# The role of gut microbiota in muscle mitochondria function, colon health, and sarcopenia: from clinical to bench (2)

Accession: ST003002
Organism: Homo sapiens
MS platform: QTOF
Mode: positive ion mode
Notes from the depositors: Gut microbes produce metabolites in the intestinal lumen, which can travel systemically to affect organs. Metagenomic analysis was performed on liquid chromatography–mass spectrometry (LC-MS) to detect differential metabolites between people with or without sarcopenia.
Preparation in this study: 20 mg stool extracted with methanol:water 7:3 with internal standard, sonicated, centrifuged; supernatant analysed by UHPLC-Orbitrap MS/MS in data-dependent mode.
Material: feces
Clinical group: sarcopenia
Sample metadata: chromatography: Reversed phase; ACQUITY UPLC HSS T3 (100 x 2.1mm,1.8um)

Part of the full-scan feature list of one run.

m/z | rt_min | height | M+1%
333.203 | 9.93 | 3.3e2 | -
732.545 | 9.95 | 3.2e2 | -
513.317 | 9.95 | 2.7e2 | -
454.389 | 9.95 | 6.4e2 | -
80.948 | 9.95 | 4.3e2 | -
426.310 | 9.97 | 3.2e2 | -
553.279 | 9.98 | 1.2e3 | 40
407.294 | 9.98 | 4.6e2 | -
688.519 | 9.99 | 4.7e2 | -
524.370 | 9.99 | 3.8e2 | -
89.060 | 9.99 | 2.9e2 | -
437.305 | 10.00 | 5.1e2 | -
427.356 | 10.00 | 2.5e2 | -
417.335 | 10.01 | 6.5e2 | -
305.245 | 10.01 | 5.5e2 | -
644.493 | 10.02 | 8.8e2 | 44
601.470 | 10.02 | 4.3e2 | -
186.119 | 10.02 | 3.0e2 | -
526.431 | 10.03 | 3.5e2 | -
439.283 | 10.05 | 2.5e2 | -
605.422 | 10.05 | 4.1e2 | -
455.333 | 10.06 | 1.2e3 | -
641.471 | 10.08 | 7.9e2 | 35
561.397 | 10.09 | 5.7e2 | -
316.284 | 10.09 | 4.2e2 | -
463.281 | 10.09 | 3.7e2 | -
323.295 | 10.09 | 3.3e2 | -
344.226 | 10.10 | 5.1e2 | -
511.349 | 10.10 | 4.3e2 | -
746.524 | 10.10 | 3.4e2 | -
486.327 | 10.10 | 3.2e2 | -
442.305 | 10.10 | 3.1e2 | -
344.315 | 10.10 | 5.3e2 | -
407.361 | 10.10 | 4.7e2 | -
355.282 | 10.10 | 3.8e2 | -
229.141 | 10.10 | 3.2e2 | -
465.297 | 10.11 | 1.0e3 | 33
443.316 | 10.12 | 1.4e3 | 27
384.253 | 10.12 | 1.4e3 | -
702.498 | 10.12 | 8.1e2 | 42
517.368 | 10.13 | 7.4e2 | -
663.429 | 10.13 | 6.1e2 | -
446.331 | 10.13 | 4.3e2 | -
474.347 | 10.13 | 3.0e2 | -
611.284 | 10.15 | 4.0e2 | -
485.323 | 10.15 | 9.5e2 | -
619.401 | 10.15 | 7.9e2 | -
473.344 | 10.17 | 1.0e3 | -
575.376 | 10.18 | 7.6e2 | -
408.375 | 10.18 | 3.7e2 | -
336.312 | 10.18 | 3.7e2 | -
151.096 | 10.18 | 3.5e2 | -
445.331 | 10.19 | 1.0e3 | -
526.394 | 10.19 | 6.7e2 | -
341.266 | 10.19 | 4.7e2 | -
427.355 | 10.19 | 4.6e2 | -
438.378 | 10.19 | 2.7e2 | -
380.337 | 10.20 | 1.1e3 | -
385.292 | 10.20 | 8.6e2 | -
195.122 | 10.20 | 3.6e2 | -
363.310 | 10.20 | 3.3e2 | -
297.242 | 10.21 | 4.1e2 | -
89.060 | 10.21 | 3.8e2 | -
239.148 | 10.21 | 3.6e2 | -
165.091 | 10.22 | 1.5e3 | -
445.365 | 10.22 | 1.2e3 | 27
355.263 | 10.24 | 4.7e2 | -
264.232 | 10.24 | 3.5e2 | -
80.948 | 10.25 | 3.2e2 | -
373.274 | 10.26 | 1.5e3 | 28
574.318 | 10.26 | 8.2e2 | 38
767.519 | 10.26 | 6.1e2 | -
557.291 | 10.26 | 3.5e2 | -
531.364 | 10.27 | 2.7e2 | -
465.260 | 10.29 | 7.2e2 | -
471.308 | 10.33 | 3.5e2 | -
469.328 | 10.34 | 1.3e3 | 40
447.346 | 10.34 | 5.4e2 | -
471.342 | 10.34 | 4.3e2 | -
336.325 | 10.34 | 3.5e2 | -
431.352 | 10.34 | 1.5e3 | 30
448.354 | 10.34 | 1.1e3 | 32
429.331 | 10.34 | 1.0e3 | 47
436.342 | 10.35 | 6.8e2 | -
369.347 | 10.35 | 3.5e2 | -
341.266 | 10.36 | 3.5e2 | -
427.355 | 10.38 | 3.9e2 | -
463.282 | 10.38 | 3.2e2 | -
570.916 | 10.38 | 2.6e2 | -
404.291 | 10.39 | 1.0e3 | -
419.279 | 10.39 | 5.5e2 | -
423.289 | 10.39 | 4.2e2 | -
463.340 | 10.39 | 3.2e2 | -
403.283 | 10.39 | 1.2e3 | -
279.232 | 10.40 | 3.5e2 | -
600.416 | 10.41 | 9.4e2 | 48
502.359 | 10.41 | 2.8e2 | -
538.386 | 10.42 | 7.2e2 | -
291.268 | 10.43 | 4.4e2 | -
531.365 | 10.44 | 5.6e2 | -
321.279 | 10.45 | 3.1e2 | -
460.350 | 10.46 | 3.2e2 | -
205.122 | 10.47 | 4.4e2 | -
449.265 | 10.48 | 9.5e2 | 28
223.206 | 10.48 | 3.9e2 | -
439.320 | 10.49 | 1.3e3 | 33
229.141 | 10.49 | 2.7e2 | -
409.273 | 10.49 | 3.1e2 | -
790.585 | 10.50 | 2.4e2 | -
525.365 | 10.51 | 8.0e2 | -
549.249 | 10.51 | 6.9e2 | -
503.383 | 10.52 | 1.1e3 | -
579.259 | 10.52 | 7.4e2 | -
532.246 | 10.52 | 5.8e2 | -
423.289 | 10.53 | 1.2e3 | 37
566.250 | 10.53 | 7.7e2 | -
464.284 | 10.53 | 4.0e2 | -
163.134 | 10.54 | 3.4e2 | -
381.299 | 10.54 | 6.5e2 | -
429.332 | 10.54 | 3.9e2 | -
357.278 | 10.55 | 5.7e2 | -
746.560 | 10.55 | 4.2e2 | -
463.341 | 10.56 | 3.4e2 | -
427.306 | 10.56 | 2.8e2 | -
702.535 | 10.57 | 9.1e2 | -
455.315 | 10.58 | 6.1e2 | -
477.261 | 10.58 | 4.5e2 | -
473.328 | 10.58 | 4.4e2 | -
439.284 | 10.58 | 4.2e2 | -
615.486 | 10.59 | 8.8e2 | -
158.963 | 10.59 | 3.4e2 | -
606.246 | 10.59 | 5.4e2 | -
607.253 | 10.59 | 5.2e2 | -
460.350 | 10.60 | 3.3e2 | -
279.232 | 10.61 | 3.6e2 | -
445.331 | 10.61 | 3.2e2 | -
441.335 | 10.62 | 7.6e2 | -
663.461 | 10.62 | 4.2e2 | -
374.303 | 10.62 | 4.0e2 | -
515.333 | 10.63 | 8.5e2 | -
475.341 | 10.63 | 8.3e2 | -
352.321 | 10.63 | 6.7e2 | -
429.331 | 10.63 | 3.6e2 | -
297.241 | 10.63 | 3.3e2 | -
559.396 | 10.64 | 4.1e2 | -
327.201 | 10.64 | 3.1e2 | -
619.437 | 10.65 | 7.8e2 | -
575.412 | 10.66 | 9.1e2 | 37
532.389 | 10.66 | 4.1e2 | -
533.382 | 10.66 | 3.6e2 | -
597.307 | 10.67 | 5.4e2 | -
457.293 | 10.68 | 5.6e2 | -
442.306 | 10.69 | 1.3e3 | -
479.277 | 10.69 | 1.3e3 | -
417.336 | 10.69 | 7.0e2 | -
464.286 | 10.69 | 3.2e2 | -
397.295 | 10.69 | 3.1e2 | -
570.915 | 10.69 | 2.3e2 | -
531.385 | 10.70 | 1.2e3 | -
239.149 | 10.71 | 5.0e2 | -
513.354 | 10.71 | 3.0e2 | -
499.339 | 10.72 | 3.9e2 | -
418.342 | 10.72 | 3.5e2 | -
426.309 | 10.72 | 3.4e2 | -
283.175 | 10.73 | 4.4e2 | -
460.350 | 10.73 | 2.8e2 | -
400.312 | 10.74 | 3.9e2 | -
660.292 | 10.74 | 5.0e2 | -
195.122 | 10.74 | 5.0e2 | -
428.369 | 10.74 | 2.8e2 | -
425.340 | 10.75 | 7.8e2 | -
427.356 | 10.75 | 6.2e2 | -
560.368 | 10.76 | 8.8e2 | -
395.356 | 10.76 | 5.3e2 | -
89.060 | 10.76 | 4.1e2 | -
350.326 | 10.78 | 8.2e2 | -
377.326 | 10.79 | 6.7e2 | -
355.282 | 10.79 | 7.1e2 | -
151.096 | 10.79 | 4.6e2 | -
409.378 | 10.80 | 1.3e3 | -
431.359 | 10.81 | 5.3e2 | -
453.299 | 10.81 | 4.3e2 | -
551.264 | 10.84 | 1.1e3 | 47
301.253 | 10.84 | 6.7e2 | -
408.301 | 10.84 | 6.3e2 | -
501.355 | 10.84 | 5.2e2 | -
550.256 | 10.84 | 3.7e2 | -
409.307 | 10.84 | 3.5e2 | -
158.964 | 10.84 | 3.2e2 | -
407.294 | 10.85 | 5.9e2 | -
582.245 | 10.85 | 2.6e2 | -
442.304 | 10.86 | 2.9e2 | -
584.262 | 10.88 | 1.4e3 | 38
397.378 | 10.88 | 7.4e2 | -
424.292 | 10.88 | 4.0e2 | -
479.276 | 10.88 | 3.0e2 | -
425.304 | 10.89 | 9.9e2 | -
599.408 | 10.89 | 3.7e2 | -
279.232 | 10.89 | 3.1e2 | -
426.312 | 10.90 | 1.1e3 | 31
